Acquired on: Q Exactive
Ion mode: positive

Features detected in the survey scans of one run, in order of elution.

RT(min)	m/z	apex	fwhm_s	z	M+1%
2.38	473.265	7.3e4	66	-	-
2.38	526.158	6.4e4	28	-	-
2.38	481.147	6.2e4	12	-	-
2.38	445.055	6.1e4	31	-	-
2.38	284.294	5.6e4	28	-	-
2.38	522.210	5.2e4	15	-	-
2.38	95.060	4.5e4	15	-	-
2.38	260.185	4.2e4	14	-	-
2.38	213.113	3.8e4	15	-	-
2.40	221.066	9.0e4	34	-	-
2.40	461.050	7.2e4	37	-	-
2.40	510.162	6.8e4	50	-	-
2.40	441.332	4.7e4	28	-	-
2.40	505.098	4.3e4	20	-	-
2.40	130.050	4.1e4	8	-	-
2.43	357.087	2.2e5	23	1	18
2.43	302.243	2.1e5	52	-	-
2.43	225.196	1.3e5	44	-	-
2.43	373.061	6.2e4	17	-	-
2.43	252.179	5.3e4	34	-	-
2.45	254.087	2.0e5	43	-	-
2.45	180.102	8.6e4	58	-	-
2.45	126.074	5.1e4	21	-	-
2.45	220.133	4.4e4	9	-	-
2.50	183.102	5.0e4	24	-	-
2.50	228.232	4.7e4	15	-	-
2.50	142.123	4.1e4	28	-	-
2.50	257.149	4.0e4	15	-	-
2.53	221.170	1.4e5	38	-	-
2.53	269.186	6.6e4	53	-	-
2.53	221.053	5.7e4	15	-	-
2.53	167.045	5.6e4	21	-	-
2.53	239.066	5.3e4	30	-	-
2.53	174.113	4.6e4	23	-	-
2.53	227.176	4.5e4	20	-	-
2.53	283.175	4.2e4	15	-	-
2.55	600.241	1.1e5	79	-	-
2.55	193.144	1.1e5	56	-	-
2.55	256.064	7.0e4	31	-	-
2.55	151.050	6.7e4	38	-	-
2.55	224.128	5.8e4	85	-	-
2.55	227.066	5.1e4	17	-	-
2.58	212.165	3.4e5	49	1	14
2.58	251.175	2.9e5	43	-	-
2.58	451.124	1.1e5	56	-	-
2.58	491.061	1.1e5	110	-	-
2.58	496.128	7.9e4	46	-	-
2.58	453.124	7.3e4	40	-	-
2.58	213.051	4.7e4	24	-	-
2.61	266.172	1.6e5	26	-	-
2.61	506.116	1.4e5	44	-	-
2.61	215.055	8.6e4	44	-	-
2.61	156.138	6.7e4	72	-	-
2.61	148.061	6.2e4	40	-	-
2.61	228.123	4.7e4	29	-	-
2.61	219.050	4.7e4	12	-	-
2.61	499.145	3.9e4	14	-	-
2.63	183.077	2.8e5	37	-	-
2.63	230.175	2.2e5	44	-	-
2.63	276.071	8.0e4	35	-	-
2.63	241.191	5.4e4	23	-	-
2.63	483.032	5.0e4	26	-	-
2.63	175.123	4.7e4	11	-	-
2.66	501.161	4.5e5	37	-	-
2.66	239.149	4.3e5	40	1	11
2.66	244.081	2.0e5	35	-	-
2.66	256.175	1.7e5	35	-	-
2.66	545.069	1.5e5	47	-	-
2.66	197.045	9.1e4	35	-	-
2.66	196.097	9.0e4	35	-	-
2.66	450.067	7.0e4	29	-	-
2.66	426.130	6.3e4	37	-	-
2.66	574.104	6.0e4	37	-	-
2.66	237.160	5.3e4	31	-	-
2.66	264.119	5.2e4	17	-	-
2.66	300.289	4.6e4	23	-	-
2.68	452.120	3.9e5	64	-	-
2.68	185.056	3.2e5	35	-	-
2.68	400.243	2.6e5	47	-	-
2.68	467.058	1.4e5	32	-	-
2.68	444.079	1.1e5	37	-	-
2.68	523.143	1.1e5	37	-	-
2.68	467.119	1.0e5	49	-	-
2.68	602.241	8.8e4	79	-	-
2.68	326.243	8.0e4	38	-	-
2.68	456.151	6.5e4	35	-	-
2.68	143.034	6.1e4	37	-	-
2.68	543.185	5.6e4	29	-	-
2.68	458.150	5.6e4	31	-	-
2.68	462.102	5.4e4	31	-	-
2.68	467.037	5.2e4	34	-	-
2.68	495.131	4.7e4	32	-	-
2.68	222.053	4.1e4	14	-	-
2.71	518.188	2.1e5	24	-	-
2.71	192.160	1.9e5	35	-	-
2.71	428.084	1.8e5	37	-	-
2.71	130.086	1.7e5	40	-	-
2.71	198.149	1.6e5	40	-	-
2.71	296.233	1.1e5	34	-	-
2.71	213.160	1.0e5	81	-	-
2.71	199.144	8.4e4	35	-	-
2.71	183.149	8.3e4	35	-	-
2.71	139.123	7.2e4	43	-	-
2.71	487.159	7.1e4	35	-	-
2.71	230.066	7.1e4	38	-	-
2.71	177.112	5.5e4	29	-	-
2.71	473.071	5.3e4	29	-	-
2.71	153.102	5.2e4	12	-	-
2.71	303.082	4.6e4	26	-	-
2.71	193.002	4.5e4	28	-	-
2.71	271.111	4.0e4	12	-	-
2.73	272.087	2.1e5	38	-	-
2.73	138.092	2.0e5	41	-	-
2.73	430.084	1.2e5	35	-	-
2.73	100.076	9.3e4	47	-	-
2.73	147.055	8.4e4	151	-	-
2.73	216.159	8.3e4	17	-	-
2.73	128.054	6.0e4	29	-	-
2.73	523.087	5.7e4	34	-	-
2.73	89.060	5.7e4	32	-	-
2.73	556.167	5.1e4	15	-	-
2.73	129.102	4.8e4	24	-	-
2.76	468.115	4.4e5	47	1	15
2.76	601.237	3.7e5	80	-	-
2.76	524.140	3.6e5	50	1	19
2.76	451.063	2.4e5	29	-	-
2.76	212.149	1.6e5	35	-	-
2.76	520.188	1.5e5	35	1	32
2.76	528.099	1.5e5	47	-	-
2.76	327.066	9.9e4	26	-	-
2.76	292.028	8.3e4	24	-	-
2.76	133.086	7.7e4	27	-	-
2.76	259.042	7.5e4	46	-	-
2.76	175.071	7.2e4	32	-	-
2.76	442.063	5.3e4	20	-	-
2.76	128.071	4.9e4	32	-	-
2.76	680.479	4.5e4	8	-	-
2.76	383.217	4.4e4	15	-	-
2.76	267.170	4.3e4	34	-	-
2.78	255.061	4.8e5	37	-	-
2.78	302.098	4.6e5	35	1	13
2.78	270.108	3.2e5	38	-	-
2.78	486.126	3.2e5	35	1	20
2.78	476.090	2.0e5	76	-	-
2.78	198.087	1.8e5	38	-	-
2.78	114.091	1.7e5	44	-	-
2.78	497.068	1.2e5	40	-	-
2.78	491.081	1.2e5	36	-	-
2.78	485.129	8.2e4	36	-	-
2.78	152.071	5.9e4	18	-	-
2.78	123.040	5.7e4	46	-	-
2.78	513.064	5.5e4	18	-	-
2.78	430.389	5.2e4	40	-	-
2.78	184.133	4.6e4	24	-	-
2.78	310.039	4.6e4	17	-	-
2.81	169.134	4.1e5	37	-	-
2.81	202.180	1.3e5	39	-	-
2.81	305.303	8.4e4	65	-	-
2.81	229.155	8.0e4	67	-	-
2.81	182.093	7.7e4	29	-	-
2.81	125.035	5.3e4	20	-	-
2.81	751.545	4.9e4	11	-	-
2.83	208.154	1.2e5	39	-	-
2.83	95.024	1.0e5	40	-	-
2.83	436.137	9.3e4	26	-	-
2.83	287.087	8.3e4	41	-	-
2.83	116.071	5.7e4	37	-	-
2.83	211.144	5.0e4	29	-	-
2.83	211.071	4.2e4	11	-	-
2.86	155.082	4.8e5	44	-	-
2.86	204.050	1.5e5	41	-	-
2.86	457.076	6.6e4	38	-	-
2.86	286.103	4.5e4	17	-	-
2.88	256.093	2.4e5	42	-	-
2.88	141.066	1.3e5	76	-	-
2.88	396.113	8.0e4	53	-	-
2.88	244.043	7.5e4	33	-	-
2.88	181.026	6.8e4	34	-	-
2.88	161.044	6.4e4	21	-	-
2.88	141.102	5.5e4	14	-	-
2.88	142.086	4.7e4	11	-	-
2.88	217.082	4.6e4	11	-	-
2.91	441.140	3.2e5	35	-	-
2.91	447.091	2.9e5	36	1	18
2.91	271.092	2.6e5	74	-	-
2.91	222.061	1.4e5	41	-	-
2.91	104.034	8.4e4	59	-	-
2.91	446.095	8.0e4	35	-	-
2.91	143.045	5.8e4	24	-	-
2.93	409.113	2.6e5	44	-	-
2.93	510.124	2.4e5	32	-	-
2.93	332.331	1.4e5	44	-	-
2.93	420.094	4.8e4	18	-	-
2.96	304.299	4.1e5	50	-	-
2.96	110.024	3.4e5	36	-	-
2.96	168.123	2.6e5	38	-	-
2.96	269.074	2.4e5	35	-	-
2.96	443.060	1.6e5	61	-	-
2.96	411.113	1.6e5	42	-	-
2.96	256.263	1.5e5	12	-	-
